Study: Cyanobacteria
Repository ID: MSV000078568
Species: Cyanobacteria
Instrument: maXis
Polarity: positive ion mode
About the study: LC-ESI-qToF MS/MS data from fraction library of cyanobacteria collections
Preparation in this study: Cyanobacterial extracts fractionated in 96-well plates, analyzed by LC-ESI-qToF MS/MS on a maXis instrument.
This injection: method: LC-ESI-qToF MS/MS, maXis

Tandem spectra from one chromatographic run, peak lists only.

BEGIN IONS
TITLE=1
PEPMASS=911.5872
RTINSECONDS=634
226.948 14
311.255 12
494.565 100
495.302 7
495.570 54
496.297 7
496.569 6
522.598 6
548.470 10
548.506 8
634.878 6
657.348 83
658.351 16
749.511 14
750.519 6
771.346 6
907.452 6
909.648 9
END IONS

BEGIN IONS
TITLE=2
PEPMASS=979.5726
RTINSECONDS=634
226.955 12
403.130 5
421.129 6
441.300 13
522.597 8
576.180 5
657.348 11
658.350 11
875.141 6
894.696 6
911.571 100
911.649 13
912.573 34
913.578 39
914.574 9
934.114 5
975.475 5
976.677 6
END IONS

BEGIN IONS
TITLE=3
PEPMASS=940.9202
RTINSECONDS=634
311.270 5
361.983 7
514.826 5
521.645 6
522.104 5
522.596 100
523.201 8
523.599 49
524.599 12
525.598 6
566.898 6
574.313 5
739.313 5
745.517 5
788.573 5
803.554 7
851.847 5
873.128 5
END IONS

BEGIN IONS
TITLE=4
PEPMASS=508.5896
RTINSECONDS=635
158.965 28
255.974 31
256.299 45
258.290 28
260.779 28
270.300 28
270.329 100
332.172 31
333.210 28
373.705 39
404.826 36
421.247 29
423.358 31
441.301 81
442.302 61
450.685 29
505.369 55
506.565 67
END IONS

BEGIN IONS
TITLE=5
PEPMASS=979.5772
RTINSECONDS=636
164.993 5
311.257 7
405.138 5
441.297 18
442.298 14
487.231 7
558.573 5
657.348 22
658.341 6
707.169 6
899.451 7
911.570 100
912.570 100
913.576 42
914.567 14
933.563 5
935.553 5
979.563 9
END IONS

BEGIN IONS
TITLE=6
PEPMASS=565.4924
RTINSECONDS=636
123.119 7
135.114 10
149.132 7
181.119 8
219.205 10
226.955 27
237.226 14
287.780 8
311.258 100
312.260 18
313.273 11
362.924 13
430.925 9
523.565 7
547.474 25
548.469 11
549.487 13
562.386 8
END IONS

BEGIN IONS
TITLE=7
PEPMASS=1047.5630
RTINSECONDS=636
226.952 9
229.148 6
362.919 9
376.898 6
430.897 6
469.929 5
519.552 7
522.592 8
597.153 8
657.355 10
658.353 7
840.502 7
854.772 6
857.299 6
911.569 100
912.571 43
913.583 37
914.570 7
END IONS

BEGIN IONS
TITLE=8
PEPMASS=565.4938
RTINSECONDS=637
93.070 9
149.132 10
158.964 21
177.182 9
214.150 9
226.954 26
294.938 18
311.257 100
312.260 22
362.928 24
430.914 20
441.333 9
540.814 9
547.472 31
548.473 18
556.378 11
562.366 10
562.401 12
END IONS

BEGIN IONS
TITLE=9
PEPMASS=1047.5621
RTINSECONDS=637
158.964 14
226.958 8
233.160 10
362.918 9
441.297 13
508.580 13
646.251 9
657.344 9
801.645 9
837.415 10
879.508 15
911.575 100
911.676 8
912.566 60
913.570 23
914.595 9
1001.560 12
1003.098 9
END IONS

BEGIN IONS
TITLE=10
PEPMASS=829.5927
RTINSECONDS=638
158.964 11
160.166 11
171.115 12
226.949 19
241.066 10
339.282 13
342.309 10
352.821 11
370.913 12
442.291 12
447.303 12
473.118 10
494.562 12
495.566 18
523.322 40
547.330 27
827.449 13
829.584 100
END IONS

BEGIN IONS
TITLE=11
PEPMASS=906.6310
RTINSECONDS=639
158.963 21
226.950 100
294.940 16
311.257 20
362.920 34
494.566 89
498.917 17
522.597 18
565.483 16
568.774 16
613.502 17
634.872 27
657.347 60
658.358 21
702.863 31
770.852 18
839.478 28
903.583 26
END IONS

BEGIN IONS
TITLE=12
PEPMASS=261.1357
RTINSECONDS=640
132.040 59
253.994 59
259.089 51
259.112 100
259.141 65
END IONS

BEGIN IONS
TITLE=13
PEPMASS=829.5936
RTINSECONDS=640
141.124 25
159.065 21
185.045 24
203.049 23
226.952 55
334.181 22
430.912 21
441.308 21
494.569 21
523.323 100
524.327 31
525.328 40
533.268 22
547.325 49
597.931 21
618.828 21
760.810 21
827.632 31
END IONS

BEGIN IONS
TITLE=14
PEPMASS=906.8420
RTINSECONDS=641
226.951 100
227.953 32
337.178 28
361.162 29
362.929 67
457.841 29
489.439 42
494.565 95
495.560 44
561.272 27
588.368 26
660.834 26
749.516 27
839.488 51
840.492 30
903.552 38
903.689 27
904.558 56
END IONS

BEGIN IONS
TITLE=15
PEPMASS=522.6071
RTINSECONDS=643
270.315 100
271.320 39
END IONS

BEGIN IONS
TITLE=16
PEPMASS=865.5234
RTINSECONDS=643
195.143 37
226.949 57
270.985 61
320.857 48
441.302 100
443.299 53
449.279 34
475.090 30
485.251 34
494.551 34
523.579 32
583.245 81
584.253 45
601.466 28
609.268 61
611.281 29
863.494 40
863.639 52
END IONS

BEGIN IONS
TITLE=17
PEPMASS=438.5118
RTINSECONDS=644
48.056 34
116.945 31
129.990 35
171.117 32
184.888 100
186.888 32
234.983 32
239.154 33
249.161 33
254.867 35
265.152 35
270.896 39
370.280 35
371.242 33
372.166 42
395.925 35
436.238 35
436.375 32
END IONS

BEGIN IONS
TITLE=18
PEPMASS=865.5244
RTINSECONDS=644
173.023 17
212.978 17
294.944 16
320.860 26
329.030 15
341.224 17
441.309 32
442.309 20
443.292 23
493.342 18
566.901 27
583.242 100
584.240 27
609.264 29
679.224 16
774.091 19
863.403 16
863.573 18
END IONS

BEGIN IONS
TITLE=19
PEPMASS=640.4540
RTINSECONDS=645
154.057 75
223.146 73
243.175 61
265.950 67
289.260 75
300.983 64
303.038 79
311.289 63
320.865 73
328.240 61
361.192 72
378.824 63
407.195 61
407.304 91
470.921 63
637.962 61
638.410 96
638.476 100
END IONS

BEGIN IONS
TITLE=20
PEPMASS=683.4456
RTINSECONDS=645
111.044 7
189.074 8
195.003 8
263.166 8
264.132 7
266.174 8
274.146 7
346.806 7
362.922 8
426.167 8
439.224 7
533.240 8
601.113 7
613.331 18
662.993 7
680.609 9
681.342 11
683.437 100
END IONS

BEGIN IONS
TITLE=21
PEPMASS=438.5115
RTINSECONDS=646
150.020 70
166.086 81
187.798 70
214.256 77
243.288 100
251.097 79
284.285 74
301.138 63
315.152 46
371.156 56
372.164 60
393.217 84
END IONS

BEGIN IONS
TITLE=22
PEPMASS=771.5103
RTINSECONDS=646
107.964 18
158.958 18
226.952 100
430.915 27
473.334 20
494.567 22
495.288 29
496.295 32
498.898 34
513.368 19
517.283 52
518.280 18
566.883 18
634.866 26
706.527 18
748.964 20
767.532 18
769.614 41
END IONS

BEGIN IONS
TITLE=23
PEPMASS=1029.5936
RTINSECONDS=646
225.026 11
226.955 18
345.019 10
401.927 10
494.569 21
495.558 13
608.631 11
634.872 13
705.339 11
829.570 17
830.583 16
865.510 18
910.785 10
961.578 100
962.583 55
963.594 47
964.594 30
1007.129 11
END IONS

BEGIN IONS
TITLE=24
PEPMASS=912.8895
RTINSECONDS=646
106.856 4
236.992 5
239.080 4
265.966 4
277.110 4
441.297 5
480.558 4
494.337 4
494.564 100
495.567 51
496.573 16
579.263 5
639.271 4
656.486 4
829.571 6
895.450 4
910.505 4
910.630 6
END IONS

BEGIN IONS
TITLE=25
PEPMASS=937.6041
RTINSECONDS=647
107.089 6
198.975 5
226.998 5
313.270 8
366.895 5
438.498 6
522.593 100
523.596 30
523.647 6
524.619 8
539.250 5
657.341 5
658.369 4
683.368 4
933.486 5
934.695 5
935.481 6
935.714 5
END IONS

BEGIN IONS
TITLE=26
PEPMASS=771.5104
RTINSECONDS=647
158.966 70
216.935 27
226.951 100
288.922 30
320.869 31
339.341 27
362.924 43
430.915 72
495.286 54
496.281 30
497.307 33
498.906 42
517.274 45
563.844 30
566.889 42
702.856 33
769.614 71
769.702 42
END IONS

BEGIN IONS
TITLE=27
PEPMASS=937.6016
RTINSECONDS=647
226.950 19
313.288 7
346.032 6
362.929 7
482.555 6
522.596 100
523.597 49
584.259 8
684.354 11
838.833 8
847.604 7
865.517 9
867.499 11
932.635 6
933.495 8
934.485 7
935.535 11
935.571 7
END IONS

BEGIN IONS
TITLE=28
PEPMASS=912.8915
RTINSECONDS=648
185.021 4
226.949 15
265.963 4
357.811 5
481.274 6
492.387 5
494.565 100
495.567 40
496.573 6
496.757 5
497.569 5
498.902 6
522.590 7
633.419 4
777.545 4
784.362 4
909.719 5
910.499 4
END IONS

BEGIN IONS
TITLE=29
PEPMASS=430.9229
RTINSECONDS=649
90.973 3
112.089 4
149.024 6
158.966 24
212.898 4
226.954 100
227.954 6
228.964 5
251.095 3
319.879 5
320.865 5
362.928 4
415.255 5
428.279 4
428.739 3
429.193 5
429.286 5
429.318 14
END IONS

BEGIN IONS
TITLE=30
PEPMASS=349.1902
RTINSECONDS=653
148.088 68
160.133 74
209.044 61
264.106 100
305.273 79
344.966 63
347.133 60
347.182 91
END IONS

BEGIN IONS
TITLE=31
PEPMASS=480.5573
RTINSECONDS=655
226.950 31
240.171 25
242.285 36
256.260 33
256.302 20
257.267 18
275.109 21
283.169 19
294.187 21
312.329 20
315.155 21
433.288 21
433.329 20
441.299 100
442.302 38
451.243 21
467.395 21
478.227 27
END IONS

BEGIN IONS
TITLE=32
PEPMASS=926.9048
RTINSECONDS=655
90.978 4
226.950 10
227.956 4
265.960 4
418.189 4
447.383 4
480.550 7
494.566 100
494.723 4
495.570 55
496.574 7
508.007 4
508.575 5
522.584 8
694.560 5
818.591 4
923.512 5
923.775 8
END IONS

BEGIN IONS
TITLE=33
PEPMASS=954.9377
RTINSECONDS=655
226.950 13
363.932 7
383.261 5
409.146 5
418.254 5
430.913 8
438.504 7
448.992 5
496.336 7
522.597 100
523.598 52
524.605 18
568.219 6
728.444 7
824.033 7
829.572 5
882.616 7
952.457 7
END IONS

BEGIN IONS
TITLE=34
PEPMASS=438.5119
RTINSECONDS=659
149.025 81
187.130 77
309.680 76
371.158 100
END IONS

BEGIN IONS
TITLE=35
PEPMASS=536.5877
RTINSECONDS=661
129.055 46
129.986 39
200.856 47
254.280 61
265.960 88
269.317 52
275.185 38
282.309 46
284.298 100
284.336 37
303.111 39
318.798 45
322.872 39
447.211 55
472.889 41
492.548 51
534.325 67
534.492 39
END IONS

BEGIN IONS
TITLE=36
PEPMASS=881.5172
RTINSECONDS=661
171.063 29
191.074 30
226.954 38
227.056 32
271.986 32
293.135 27
408.474 28
522.599 40
583.253 100
584.255 39
625.261 38
755.779 34
779.934 30
811.528 31
815.505 35
877.535 29
879.490 50
879.587 39
END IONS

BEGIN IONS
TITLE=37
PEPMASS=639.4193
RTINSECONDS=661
115.016 6
200.952 8
228.197 6
283.263 7
284.266 6
286.306 6
303.225 6
309.216 8
309.279 7
372.264 6
379.918 8
451.357 6
464.316 5
500.843 6
502.483 6
621.683 6
628.815 6
639.411 100
END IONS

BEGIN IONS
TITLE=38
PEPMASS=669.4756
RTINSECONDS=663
130.966 9
158.969 17
173.160 9
223.091 11
226.951 23
241.862 10
265.970 9
297.164 12
421.298 10
430.907 12
438.209 10
443.319 11
459.262 9
498.891 14
666.435 10
666.979 11
667.404 40
669.467 100
END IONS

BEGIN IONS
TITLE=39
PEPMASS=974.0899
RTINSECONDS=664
158.962 6
173.074 6
226.955 9
321.151 6
362.927 13
429.074 6
438.509 7
441.296 6
494.565 100
495.572 27
496.564 7
559.581 6
647.893 7
666.259 6
702.852 8
819.584 13
905.571 6
913.441 6
END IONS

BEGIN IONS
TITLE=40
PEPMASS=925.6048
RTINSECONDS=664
268.110 8
270.976 6
284.995 8
353.095 6
362.923 12
387.035 7
441.296 8
442.307 8
494.565 100
495.574 35
495.668 11
496.575 9
522.599 12
656.284 8
767.362 8
768.737 7
921.544 7
922.022 8
END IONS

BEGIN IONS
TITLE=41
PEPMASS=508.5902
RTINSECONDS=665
188.098 66
216.115 53
281.982 54
312.141 54
315.109 69
356.382 55
358.267 60
402.794 63
437.243 60
437.316 62
439.153 80
441.297 100
443.116 60
468.967 70
505.513 80
506.345 93
506.388 72
506.561 74
END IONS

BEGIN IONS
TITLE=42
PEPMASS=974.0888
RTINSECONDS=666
224.016 6
226.954 26
362.932 12
438.503 14
441.298 6
482.520 6
494.565 100
495.516 6
495.570 38
496.572 9
500.833 7
501.252 5
761.112 5
818.562 7
903.582 6
905.503 6
907.518 6
909.478 6
END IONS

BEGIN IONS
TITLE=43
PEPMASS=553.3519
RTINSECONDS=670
172.221 6
201.192 6
295.338 6
320.172 5
395.921 5
421.311 5
441.459 8
442.475 5
463.936 5
474.691 5
497.552 100
497.705 5
498.424 5
498.557 46
499.559 8
550.847 7
550.935 12
551.659 40
END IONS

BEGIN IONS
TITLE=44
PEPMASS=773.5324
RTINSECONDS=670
122.162 10
146.194 9
227.077 39
363.130 14
431.159 19
494.839 15
495.568 13
495.833 10
496.576 12
499.178 11
519.569 12
521.576 10
531.631 10
561.627 12
568.242 10
770.046 14
770.163 12
771.914 100
END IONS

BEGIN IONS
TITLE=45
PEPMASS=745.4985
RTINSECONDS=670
174.118 36
269.141 34
271.127 60
337.319 36
349.391 100
350.393 46
371.366 36
405.429 42
419.494 34
421.286 35
423.385 39
431.200 34
489.514 73
490.541 36
494.840 83
641.685 34
715.831 35
742.945 37
END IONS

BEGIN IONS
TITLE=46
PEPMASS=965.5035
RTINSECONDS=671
233.079 14
345.208 33
438.739 14
495.566 14
522.885 29
523.883 16
551.422 15
583.585 14
616.578 15
641.617 28
657.704 31
767.782 100
768.784 28
769.806 17
897.992 28
919.984 52
921.001 19
922.004 28
END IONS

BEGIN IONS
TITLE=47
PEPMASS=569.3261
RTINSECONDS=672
91.024 20
159.012 14
159.047 22
193.213 15
227.077 100
230.145 22
266.110 15
294.129 17
295.109 21
364.113 18
405.822 14
431.149 33
431.249 17
529.279 14
550.857 32
560.231 16
566.655 15
567.591 16
END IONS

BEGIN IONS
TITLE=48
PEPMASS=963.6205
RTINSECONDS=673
149.009 36
227.077 33
233.070 31
345.213 41
385.235 29
480.790 22
522.878 34
583.579 36
615.592 21
641.617 35
657.702 22
709.760 21
767.783 100
768.797 29
879.982 21
897.997 20
919.983 61
920.992 33
END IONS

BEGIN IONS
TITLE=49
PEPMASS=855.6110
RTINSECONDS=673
227.078 45
243.226 22
381.137 20
401.491 22
438.747 79
494.841 29
547.632 41
549.642 51
549.695 21
615.836 45
631.839 100
632.846 25
839.940 27
841.983 64
842.984 23
852.114 20
853.045 24
854.044 29
END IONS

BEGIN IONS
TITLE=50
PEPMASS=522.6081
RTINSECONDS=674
270.466 93
480.778 100
END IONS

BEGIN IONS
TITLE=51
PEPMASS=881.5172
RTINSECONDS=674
159.055 12
227.083 11
345.224 16
431.698 10
478.409 12
494.834 11
522.878 18
559.602 15
563.782 13
582.584 10
583.576 41
584.576 22
623.593 15
815.969 15
833.499 11
865.955 13
879.115 10
879.973 100
END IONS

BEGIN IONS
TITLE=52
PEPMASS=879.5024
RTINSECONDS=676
125.079 22
227.077 26
323.233 20
583.578 100
584.586 54
603.604 22
615.839 42
616.838 50
617.853 29
623.588 19
625.607 30
626.593 21
631.867 24
742.305 21
841.963 43
842.993 25
844.067 23
844.964 24
END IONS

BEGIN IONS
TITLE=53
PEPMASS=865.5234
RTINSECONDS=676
227.075 37
316.358 33
322.049 32
438.743 39
494.842 44
508.930 39
522.884 50
525.113 38
557.577 29
583.578 67
584.574 53
609.609 100
615.875 28
666.729 31
681.948 33
852.021 27
862.997 27
863.973 46
END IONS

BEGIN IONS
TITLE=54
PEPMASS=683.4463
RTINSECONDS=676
155.152 56
244.252 51
249.114 53
363.127 54
431.482 47
474.554 69
494.832 88
522.889 47
593.223 52
593.844 64
599.631 54
609.592 51
612.757 54
615.705 49
636.881 53
679.787 100
680.845 51
681.808 68
END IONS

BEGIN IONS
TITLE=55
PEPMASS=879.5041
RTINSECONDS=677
176.148 26
199.098 26
201.063 28
227.077 41
315.273 28
449.525 27
492.185 26
500.604 28
522.890 41
529.343 27
583.572 100
584.575 60
623.596 79
632.870 25
842.005 63
842.987 34
843.991 35
877.959 27
END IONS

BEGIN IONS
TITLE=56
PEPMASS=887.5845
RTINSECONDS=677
227.072 68
245.249 67
302.219 68
438.743 62
441.540 91
494.896 68
495.836 86
495.889 64
582.769 62
631.681 100
659.729 100
660.746 89
684.771 66
725.924 72
754.982 78
816.957 68
884.003 100
884.053 67
END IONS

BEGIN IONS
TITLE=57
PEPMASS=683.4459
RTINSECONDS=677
221.205 47
244.075 54
269.117 51
281.206 56
341.205 49
363.141 60
430.343 47
431.504 51
487.396 66
495.839 53
547.026 49
558.107 53
599.667 58
613.679 100
630.668 53
664.830 53
679.883 73
681.786 71
END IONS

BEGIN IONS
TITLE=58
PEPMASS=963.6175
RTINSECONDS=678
91.025 25
175.169 25
227.073 39
345.216 51
385.238 40
522.893 61
534.683 23
583.591 28
624.618 26
642.626 32
651.866 26
659.726 55
659.891 24
710.180 24
767.786 59
801.977 26
804.983 24
919.995 100
END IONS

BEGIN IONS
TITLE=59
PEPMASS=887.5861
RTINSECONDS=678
227.079 53
363.131 33
431.148 29
438.749 59
494.839 100
495.839 35
497.579 34
522.886 63
631.682 49
659.730 46
660.741 28
683.879 29
753.962 53
754.979 28
883.970 35
885.012 30
885.210 38
886.077 31
END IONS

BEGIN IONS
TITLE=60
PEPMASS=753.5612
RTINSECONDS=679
171.212 14
189.187 15
227.072 23
243.226 18
285.983 16
304.365 13
401.444 13
497.584 100
499.582 15
541.030 12
610.626 12
615.412 12
683.833 27
684.363 16
709.756 12
750.024 15
751.144 12
751.956 19
END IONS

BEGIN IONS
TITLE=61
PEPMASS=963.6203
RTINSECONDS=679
159.045 30
227.080 46
233.076 29
345.220 58
389.064 34
399.074 35
412.480 30
495.848 49
516.522 42
517.762 31
522.891 100
615.592 40
639.622 32
707.733 35
767.788 47
768.783 38
919.985 81
925.893 29
END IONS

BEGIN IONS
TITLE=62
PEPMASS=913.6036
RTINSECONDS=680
165.102 13
227.078 18
301.156 13
301.340 13
405.354 24
494.840 100
495.841 44
522.880 33
523.893 20
579.571 15
632.712 14
639.654 16
657.704 41
659.726 65
752.953 15
779.966 16
780.998 24
911.222 20
END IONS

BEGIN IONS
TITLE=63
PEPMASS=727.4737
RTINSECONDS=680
184.993 28
227.079 33
262.243 31
295.137 29
494.885 27
544.800 33
552.812 30
558.853 34
642.696 29
657.729 27
685.820 100
686.815 58
723.927 28
724.857 27
724.914 30
725.410 29
725.895 73
725.972 27
END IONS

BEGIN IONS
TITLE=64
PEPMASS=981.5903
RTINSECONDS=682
110.911 5
227.074 5
347.284 6
494.840 6
497.584 5
534.678 5
597.460 5
657.710 9
658.705 6
659.730 6
705.708 5
779.991 7
800.949 5
914.092 100
914.546 6
915.095 54
916.105 23
917.098 5
END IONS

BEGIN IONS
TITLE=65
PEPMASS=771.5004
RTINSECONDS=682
130.065 38
227.076 66
298.180 33
363.124 58
394.483 36
431.149 100
470.224 35
497.579 45
522.221 33
522.884 39
567.215 34
745.892 46
767.904 32
768.948 31
769.243 33
769.851 37
769.906 35
769.963 31
END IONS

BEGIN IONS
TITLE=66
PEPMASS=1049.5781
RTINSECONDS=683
244.101 8
250.146 8
441.055 8
471.352 7
522.741 8
537.438 9
538.450 8
631.734 8
657.537 8
698.558 8
779.770 16
780.779 16
781.785 8
913.839 100
914.841 51
914.994 8
915.840 21
916.854 12
END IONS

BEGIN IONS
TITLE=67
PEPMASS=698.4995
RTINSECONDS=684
152.941 24
159.011 52
163.086 36
175.123 28
227.014 100
285.235 34
333.300 25
343.320 28
363.029 26
431.032 32
445.388 27
571.877 31
614.508 27
660.834 34
687.684 25
695.190 41
695.720 25
696.202 27
END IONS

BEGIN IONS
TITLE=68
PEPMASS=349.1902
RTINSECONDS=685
147.158 90
215.123 79
249.181 90
281.252 85
305.240 100
347.246 92
END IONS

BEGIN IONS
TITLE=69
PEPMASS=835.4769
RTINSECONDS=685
173.133 18
227.014 18
329.112 21
383.313 17
409.393 17
522.742 17
558.477 28
567.042 24
581.396 100
581.450 18
582.403 21
591.670 22
686.160 19
703.063 23
741.231 34
831.739 18
832.733 17
833.702 18
END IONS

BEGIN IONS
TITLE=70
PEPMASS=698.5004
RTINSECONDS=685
159.010 60
200.052 54
224.239 64
227.017 46
244.234 59
278.285 47
322.104 59
470.449 49
481.483 74
608.566 48
625.595 54
635.798 46
650.639 59
695.678 52
696.206 46
696.591 53
696.670 46
696.709 100
END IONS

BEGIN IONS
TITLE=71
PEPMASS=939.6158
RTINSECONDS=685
227.011 21
273.146 20
289.195 18
337.370 18
494.702 55
495.703 18
508.725 19
522.744 100
523.743 60
603.697 24
657.529 27
658.526 26
685.562 46
777.763 17
778.756 24
936.008 17
936.997 24
938.032 33
END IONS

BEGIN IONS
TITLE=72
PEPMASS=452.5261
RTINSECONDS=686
135.080 54
145.159 54
171.158 53
187.144 57
189.119 70
205.203 53
371.376 62
387.394 50
393.424 57
394.447 55
402.438 62
412.379 51
413.499 59
449.532 100
450.027 58
450.501 59
450.529 82
450.745 51
END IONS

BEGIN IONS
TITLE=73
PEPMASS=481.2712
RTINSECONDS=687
244.090 65
277.270 42
325.324 41
353.425 55
395.345 59
396.363 45
413.484 43
438.738 43
478.770 100
479.501 74
END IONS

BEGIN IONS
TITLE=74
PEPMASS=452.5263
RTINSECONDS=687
107.040 29
117.126 30
172.125 23
173.070 22
187.086 100
227.193 20
240.240 21
259.141 19
288.217 20
292.324 19
317.348 20
317.985 20
385.285 23
387.329 22
413.425 28
449.394 63
450.306 20
450.398 45
END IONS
